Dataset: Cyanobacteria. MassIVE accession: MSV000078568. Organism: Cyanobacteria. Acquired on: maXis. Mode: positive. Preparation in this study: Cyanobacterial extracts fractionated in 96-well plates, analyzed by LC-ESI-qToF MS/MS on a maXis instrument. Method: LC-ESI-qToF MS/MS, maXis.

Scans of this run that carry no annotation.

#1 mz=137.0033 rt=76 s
M/Z;Int.
96.9895;0.060
97.9943;0.552
98.9615;0.060
106.0271;0.058
106.9287;0.064
106.9996;0.651
109.0099;0.122
114.9865;0.056
115.0206;0.067
116.0051;1.000
117.0014;0.083
117.1134;0.067
117.9701;0.056
123.9943;0.069
124.9869;0.059
125.0102;0.269
130.0064;0.075
134.9750;0.083

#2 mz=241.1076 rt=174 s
M/Z;Int.
107.0894;0.091
129.0934;0.091
131.0512;0.100
143.0337;0.091
151.0775;0.116
153.0527;0.123
162.9723;0.318
172.0385;0.090
176.0585;0.107
180.9835;0.207
191.0706;0.097
193.0809;0.139
196.1406;0.098
199.9961;0.112
211.0461;0.090
223.0928;0.100
239.0889;0.204
241.1040;1.000

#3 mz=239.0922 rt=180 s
M/Z;Int.
137.0559;0.062
141.9572;0.064
162.9726;0.082
163.0693;0.058
163.1471;0.058
168.0332;0.060
174.0490;0.058
180.9863;0.071
184.0916;0.063
195.1035;0.058
201.0999;0.056
209.0080;0.090
223.1298;0.058
227.9583;0.062
233.0530;0.056
237.0738;0.067
237.1075;0.090
239.0901;1.000

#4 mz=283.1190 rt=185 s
M/Z;Int.
138.0340;0.095
153.0518;0.082
175.0772;0.141
178.0976;0.082
178.1215;0.156
183.0995;0.088
183.1369;0.086
185.1084;0.082
203.0715;0.147
205.1317;1.000
206.1343;0.088
234.0750;0.086
242.0995;0.088
257.0584;0.084
281.1335;0.222
281.1707;0.095
281.2079;0.091
283.1180;0.277

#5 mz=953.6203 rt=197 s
M/Z;Int.
298.1514;0.074
300.1308;0.078
338.2579;0.085
449.3046;0.079
465.2315;0.092
471.3173;0.092
472.1732;0.076
483.2257;0.083
488.0997;0.097
488.3010;1.000
489.2450;0.074
489.3008;0.496
498.2479;0.085
499.2791;0.072
524.2346;0.076
542.1907;0.072
721.5870;0.074
749.4766;0.083

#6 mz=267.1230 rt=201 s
M/Z;Int.
109.1027;0.089
165.1390;0.102
167.0674;0.113
173.0635;0.079
179.0715;0.099
194.0697;0.089
199.0814;0.078
205.0892;0.083
206.1925;0.081
209.1163;0.091
223.0990;0.095
243.9058;0.095
245.1196;0.083
251.1244;0.107
265.1142;0.202
265.1406;0.948
265.1811;0.138
267.1216;1.000

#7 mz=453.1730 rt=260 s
M/Z;Int.
121.0621;0.056
142.0452;0.062
165.0469;0.055
219.1359;0.068
237.1642;0.067
239.0904;0.068
249.1086;0.076
250.1494;0.055
254.1030;0.056
265.1444;0.064
275.2032;0.058
308.1204;0.058
320.8830;0.055
350.8849;0.055
353.1789;0.091
451.1383;0.059
451.2363;0.082
453.1692;1.000

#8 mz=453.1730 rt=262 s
M/Z;Int.
109.0280;0.053
113.0991;0.057
181.0396;0.047
222.1039;0.046
223.0868;0.047
239.0817;0.073
260.1410;0.049
261.1114;0.053
296.1233;0.056
305.0917;0.059
309.1447;0.069
321.1447;0.060
341.9278;0.046
353.1912;0.059
369.0697;0.050
394.0927;0.066
451.0282;0.053
453.1682;1.000

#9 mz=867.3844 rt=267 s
M/Z;Int.
106.0717;0.058
193.1058;0.070
194.1166;0.059
307.6907;0.074
361.0006;0.062
437.1991;0.070
453.1671;1.000
454.1696;0.330
455.1700;0.241
455.2481;0.059
455.3118;0.055
456.5230;0.055
601.0426;0.063
676.4011;0.059
727.6187;0.060
741.2759;0.075
748.0759;0.060
818.1592;0.058

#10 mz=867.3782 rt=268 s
M/Z;Int.
158.9596;0.066
203.0691;0.063
209.0775;0.060
289.1777;0.062
322.8863;0.065
347.2185;0.060
384.1443;0.102
422.1747;0.057
438.2004;0.071
453.1681;1.000
454.1659;0.165
455.1726;0.266
456.1716;0.079
483.1693;0.058
516.8278;0.083
579.3527;0.066
744.3953;0.066
838.9786;0.078

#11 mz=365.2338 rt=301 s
M/Z;Int.
151.0531;0.085
167.0700;0.430
171.0402;0.085
171.1105;0.092
179.1461;0.104
198.0829;0.083
220.9370;0.083
224.0512;0.113
225.1668;0.095
251.1316;0.103
255.0685;0.079
276.2113;0.086
278.8972;0.085
299.2141;0.085
321.2112;0.108
352.8302;0.092
362.2260;0.081
365.2284;1.000

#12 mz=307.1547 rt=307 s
M/Z;Int.
193.1280;0.062
214.9167;0.057
221.9410;0.057
225.1160;0.069
240.7486;0.059
244.9917;0.069
247.1272;0.057
261.0794;0.059
267.0985;0.066
269.9033;0.070
271.1276;0.062
276.1758;0.067
300.8792;0.063
305.1349;0.140
305.1657;0.133
305.2102;0.063
305.2415;0.078
307.1506;1.000

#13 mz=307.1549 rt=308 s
M/Z;Int.
147.0267;0.082
178.0844;0.068
213.0735;0.073
227.0978;0.090
228.0957;0.066
230.9554;0.068
240.0786;0.077
252.0762;0.068
263.1659;0.083
266.1362;0.065
275.9298;0.065
279.9114;0.070
286.9243;0.071
289.1842;0.068
292.0955;0.070
305.1348;0.065
305.1788;0.130
307.1519;1.000

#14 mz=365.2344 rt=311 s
M/Z;Int.
124.0542;0.409
151.1092;0.321
167.0704;0.599
178.0865;0.401
181.0851;0.358
191.0699;0.336
233.1201;0.394
257.0874;0.387
265.1386;0.744
293.1237;0.336
299.3721;0.350
301.9604;0.387
307.1461;0.328
319.2234;0.336
332.9085;0.358
362.2153;0.343
363.2120;1.000
363.2843;0.380

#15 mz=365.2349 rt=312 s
M/Z;Int.
78.1020;0.090
107.9665;0.085
109.1028;0.081
151.0334;0.076
174.0650;0.143
216.0326;0.094
226.9540;0.110
235.0600;0.131
237.1070;0.078
265.1002;0.078
267.1179;0.076
285.0616;0.118
286.3011;0.092
349.1905;0.078
363.2170;0.124
363.2490;0.106
363.2958;0.083
365.2296;1.000

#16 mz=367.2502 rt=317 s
M/Z;Int.
138.0293;0.162
167.0658;0.149
181.1251;0.093
185.0516;0.096
192.1526;0.108
222.1156;0.098
231.0733;0.106
251.0912;0.102
251.1416;0.096
257.1511;0.095
283.1485;0.104
292.1974;0.093
296.9731;0.118
333.3951;0.104
350.2733;0.147
365.1301;0.118
365.2308;0.096
367.2452;1.000

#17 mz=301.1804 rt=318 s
M/Z;Int.
107.0893;0.096
113.0609;0.082
123.0475;0.094
140.0853;0.088
141.0528;0.105
151.0406;0.092
184.9677;0.092
192.0560;0.088
211.0879;0.086
217.2042;0.088
221.1378;0.096
223.0123;0.094
239.9274;0.099
261.0854;0.094
267.1451;0.099
289.8546;0.090
299.1481;0.122
301.1781;1.000

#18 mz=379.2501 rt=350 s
M/Z;Int.
123.0446;0.078
158.9571;0.074
167.0679;0.099
221.0433;0.077
226.9502;0.071
234.1242;0.086
257.1230;0.072
265.0822;0.075
266.1105;0.074
271.3241;0.094
273.1533;0.074
295.0831;0.075
307.2336;0.082
317.1769;0.078
334.0609;0.075
353.1328;0.072
377.2278;0.280
379.2469;1.000

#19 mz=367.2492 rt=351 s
M/Z;Int.
93.0704;0.086
137.0164;0.108
153.0555;0.176
166.1027;0.097
195.0994;0.084
209.1176;0.117
236.1505;0.113
251.1218;0.090
253.1022;0.128
266.9031;0.090
288.1529;0.086
334.2463;0.082
335.2250;0.121
365.1907;0.132
365.2314;0.269
365.2682;0.130
365.3547;0.108
367.2438;1.000

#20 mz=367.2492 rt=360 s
M/Z;Int.
130.0710;0.113
137.0570;0.159
179.1042;0.224
180.1109;0.157
195.1006;0.157
205.0793;0.155
208.1088;0.147
209.1207;0.147
237.1465;0.205
267.1173;0.195
280.1682;0.124
288.1801;0.117
307.1809;0.140
335.2161;0.207
345.2087;0.136
365.2310;0.310
365.2686;0.841
367.2476;1.000

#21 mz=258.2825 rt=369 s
M/Z;Int.
121.0994;0.336
131.1219;0.345
141.0673;0.373
155.0890;0.345
165.1672;0.473
166.0893;0.500
184.8788;0.354
184.9194;0.373
206.0151;0.336
207.0623;0.336
213.0651;0.336
216.9707;0.363
218.9005;0.373
222.9176;0.336
225.0773;0.373
241.2709;0.382
256.2619;1.000
256.3008;0.909

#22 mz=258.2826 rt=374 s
M/Z;Int.
123.1204;0.068
133.1028;0.055
153.1220;0.052
153.1392;0.056
175.0799;0.052
180.0659;0.073
190.1767;0.060
209.0081;0.058
213.1111;0.056
218.1615;0.052
225.1485;0.051
231.1550;0.057
236.9463;0.051
239.8657;0.068
241.8240;0.052
256.2600;0.104
256.3009;0.091
258.2799;1.000

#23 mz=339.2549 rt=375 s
M/Z;Int.
125.0247;0.028
135.0524;0.042
139.1094;0.042
147.0798;0.025
165.0926;0.029
172.0278;0.024
179.0311;0.030
207.1334;0.026
238.1026;0.025
269.0892;0.025
275.2424;0.030
277.2192;0.041
293.2359;0.027
299.6991;0.027
301.1791;0.026
337.1033;0.035
337.2367;0.270
339.2500;1.000

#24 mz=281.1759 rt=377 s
M/Z;Int.
105.0660;0.085
149.0244;0.085
149.1301;0.091
150.0662;0.124
151.0846;0.089
161.0970;0.095
197.0801;0.116
205.2186;0.093
207.1334;0.083
224.0538;0.093
245.1284;0.087
248.1039;0.087
253.1611;0.081
272.7682;0.081
279.1260;0.091
279.1657;0.104
279.1898;0.122
281.1721;1.000

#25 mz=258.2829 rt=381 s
M/Z;Int.
126.9661;0.049
133.1057;0.049
135.0825;0.057
147.1135;0.051
175.1193;0.062
189.1667;0.096
205.0104;0.055
217.1512;0.052
228.0966;0.065
233.9897;0.055
235.1145;0.051
237.0411;0.059
240.2610;0.062
250.1867;0.063
250.9428;0.054
256.2629;0.243
256.3009;0.344
258.2789;1.000

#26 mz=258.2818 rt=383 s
M/Z;Int.
90.9741;0.034
104.9458;0.035
112.0812;0.036
148.9833;0.050
193.0892;0.047
208.1202;0.038
218.1264;0.043
218.9459;0.041
219.0062;0.048
225.0651;0.043
228.1240;0.042
240.2681;0.037
244.0579;0.035
255.7553;0.042
256.2641;0.138
256.3001;0.285
256.7111;0.046
258.2792;1.000

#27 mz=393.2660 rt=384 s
M/Z;Int.
88.8641;0.020
157.0374;0.018
198.1162;0.020
209.1205;0.022
227.0400;0.019
271.9439;0.019
277.1015;0.024
283.0805;0.018
296.1164;0.023
319.6752;0.022
325.9079;0.021
336.1849;0.020
341.1810;0.024
349.2099;0.018
376.9225;0.024
390.2025;0.018
391.2406;0.044
393.2603;1.000

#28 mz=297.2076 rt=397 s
M/Z;Int.
97.1012;0.088
109.0620;0.090
113.0948;0.131
129.0152;0.084
138.0653;0.356
148.9419;0.081
159.9396;0.090
165.0929;0.099
170.0545;0.144
203.1482;0.105
230.1091;0.096
239.2281;0.124
249.1855;0.086
257.9796;0.103
295.1486;0.101
295.1763;0.141
295.2215;0.084
297.2050;1.000

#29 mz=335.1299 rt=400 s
M/Z;Int.
171.0373;0.230
178.1029;0.310
191.0643;0.246
215.1177;0.257
217.1191;0.235
220.1001;0.219
235.1482;0.235
245.9236;0.219
251.0848;0.337
251.1290;0.283
252.1108;0.246
287.1602;0.230
291.1878;0.235
291.2115;0.257
301.1376;0.257
317.1995;0.241
333.1693;0.235
333.2043;1.000

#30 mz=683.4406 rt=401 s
M/Z;Int.
161.1399;0.082
239.1449;0.077
247.1737;0.071
291.1165;0.071
301.1411;0.078
329.1892;0.071
338.0813;0.070
371.1637;0.110
371.2711;0.070
379.2365;0.077
380.8195;0.073
412.1738;0.073
428.8043;0.073
567.2759;0.070
621.7698;0.091
668.6270;0.078
676.7418;0.077
683.4364;1.000
